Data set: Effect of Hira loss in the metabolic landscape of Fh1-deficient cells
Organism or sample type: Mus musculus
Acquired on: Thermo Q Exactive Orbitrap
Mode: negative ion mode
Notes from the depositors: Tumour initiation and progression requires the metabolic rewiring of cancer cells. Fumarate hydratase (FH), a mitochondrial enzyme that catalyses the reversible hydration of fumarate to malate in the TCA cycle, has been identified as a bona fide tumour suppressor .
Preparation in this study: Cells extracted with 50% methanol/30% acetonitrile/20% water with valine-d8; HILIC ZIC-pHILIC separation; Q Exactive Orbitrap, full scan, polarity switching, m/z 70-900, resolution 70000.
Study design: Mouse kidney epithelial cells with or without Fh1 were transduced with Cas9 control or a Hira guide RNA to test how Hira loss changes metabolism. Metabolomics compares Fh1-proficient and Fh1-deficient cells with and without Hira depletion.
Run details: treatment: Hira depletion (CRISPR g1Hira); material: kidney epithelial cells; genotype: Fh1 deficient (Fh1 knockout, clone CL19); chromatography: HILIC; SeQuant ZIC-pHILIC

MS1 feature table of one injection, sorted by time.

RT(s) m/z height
587 98.025 4.5e5
587 243.039 4.0e5
587 97.041 2.3e5
587 358.146 1.7e5
588 145.108 5.2e5
588 129.033 3.4e5
588 72.993 1.3e5
588 128.049 1.1e5
588 229.045 1.1e5
589 220.147 5.2e5
589 481.165 3.3e5
589 265.021 3.2e5
589 148.070 1.5e5
589 525.204 1.3e5
590 188.068 3.6e5
590 194.046 1.6e5
590 122.033 1.3e5
591 342.135 2.1e5
591 115.921 1.7e5
591 95.025 1.5e5
591 123.020 9.7e4
591 200.998 8.1e4
592 113.036 8.0e5
592 221.183 2.1e5
592 277.116 1.8e5
592 240.144 1.5e5
592 473.163 1.2e5
594 341.110 8.6e5
594 168.043 4.6e5
594 111.020 2.4e5
594 199.134 8.3e4
594 188.104 7.5e4
595 404.106 2.0e5
595 222.792 1.8e5
595 96.009 1.5e5
595 155.072 1.2e5
596 397.005 3.8e5
596 114.020 3.6e5
596 321.024 2.5e5
596 299.098 2.1e5
596 378.995 1.4e5
596 295.083 9.1e4
596 347.104 8.7e4
596 321.032 7.6e4
597 193.036 1.6e5
597 268.740 1.3e5
597 166.030 9.1e4
597 166.061 8.6e4
597 173.082 8.0e4
598 305.012 5.2e5
598 185.065 1.3e5
599 266.741 1.4e5
599 382.990 8.0e4
601 808.120 2.2e5
601 334.106 1.5e5
601 363.024 8.8e4
602 332.860 9.2e4
602 272.884 8.3e4
603 85.029 3.4e5
603 178.816 1.8e5
603 176.818 1.0e5
603 219.165 9.2e4
603 166.047 8.6e4
603 250.037 8.4e4
603 180.813 8.1e4
604 235.954 4.6e5
604 403.557 3.8e5
604 254.883 3.7e5
604 292.017 3.2e5
604 173.958 2.3e5
604 312.973 1.7e5
604 206.047 1.7e5
604 411.091 1.6e5
604 313.932 1.5e5
604 170.102 1.1e5
604 167.054 1.1e5
604 168.059 9.2e4
604 311.100 8.3e4
604 330.862 7.5e4
604 228.052 7.5e4
605 103.999 8.4e5
605 159.066 4.1e5
605 154.948 4.0e5
605 80.917 3.7e5
605 328.028 3.0e5
605 189.077 2.6e5
605 196.055 2.0e5
605 174.955 1.4e5
605 170.046 1.3e5
605 166.062 9.2e4
605 262.145 8.7e4
605 140.920 8.0e4
605 412.075 8.0e4
606 208.935 7.9e5
606 136.992 7.6e5
606 154.037 4.1e5
606 164.036 3.8e5
606 156.067 3.8e5
606 76.970 3.2e5
606 210.932 3.2e5
606 227.093 3.1e5
606 247.990 1.5e5
606 171.078 1.3e5
606 127.040 1.2e5
606 299.026 1.0e5
606 119.054 7.6e4
606 310.903 7.4e4
608 201.077 4.1e5
608 185.046 3.9e5
608 95.980 2.7e5
608 203.057 2.2e5
608 377.143 1.7e5
608 195.906 1.2e5
608 174.947 1.1e5
608 142.917 1.1e5
608 307.167 9.0e4
608 209.935 7.9e4
609 194.906 7.5e5
609 199.062 4.8e5
609 232.925 4.3e5
609 116.929 3.6e5
609 125.900 2.5e5
609 239.093 2.0e5
609 311.115 1.9e5
609 254.104 1.7e5
609 183.083 1.6e5
609 224.093 1.5e5
609 181.062 1.4e5
609 286.913 1.3e5
609 217.049 1.2e5
609 311.169 1.1e5
609 301.130 1.0e5
609 110.976 1.0e5
609 172.062 9.8e4
609 230.076 8.5e4
609 212.057 8.0e4
610 293.177 7.0e5
610 187.061 5.6e5
610 78.919 3.6e5
610 213.078 3.1e5
610 444.200 2.3e5
610 115.921 2.1e5
610 259.083 2.0e5
610 242.104 1.9e5
610 113.061 1.7e5
610 226.109 1.7e5
610 155.002 1.6e5
610 245.104 1.2e5
610 264.110 1.2e5
610 286.061 1.1e5
610 191.057 1.1e5
610 210.077 1.1e5
610 174.077 1.1e5
610 310.054 1.1e5
610 79.956 9.7e4
610 215.033 9.3e4
610 198.078 9.0e4
610 187.098 8.6e4
610 200.024 8.5e4
610 271.083 8.1e4
610 261.114 7.8e4
610 196.098 7.8e4
610 141.056 7.5e4
610 136.041 7.5e4
610 223.995 7.4e4
611 279.998 6.0e5
611 286.115 5.8e5
611 284.099 4.1e5
611 216.088 4.1e5
611 309.110 3.7e5
611 337.968 2.5e5
611 175.061 2.4e5
611 293.080 2.0e5
611 143.072 1.9e5
611 238.128 1.7e5
611 259.991 1.4e5
611 220.793 1.1e5
611 216.060 1.1e5
611 132.030 1.0e5
611 258.099 9.0e4
612 231.060 9.6e5
612 279.000 8.6e5
612 182.013 5.7e5
612 315.124 4.8e5
612 321.131 3.0e5
612 164.002 2.7e5
612 285.987 2.6e5
612 216.068 2.5e5
612 170.083 2.2e5
612 251.035 2.0e5
612 231.088 1.9e5
612 446.153 1.5e5
612 145.992 1.3e5
612 293.104 1.2e5
612 102.020 1.1e5
612 255.088 1.1e5
612 270.099 1.1e5
612 186.077 8.9e4
612 417.181 8.6e4
612 120.046 8.4e4
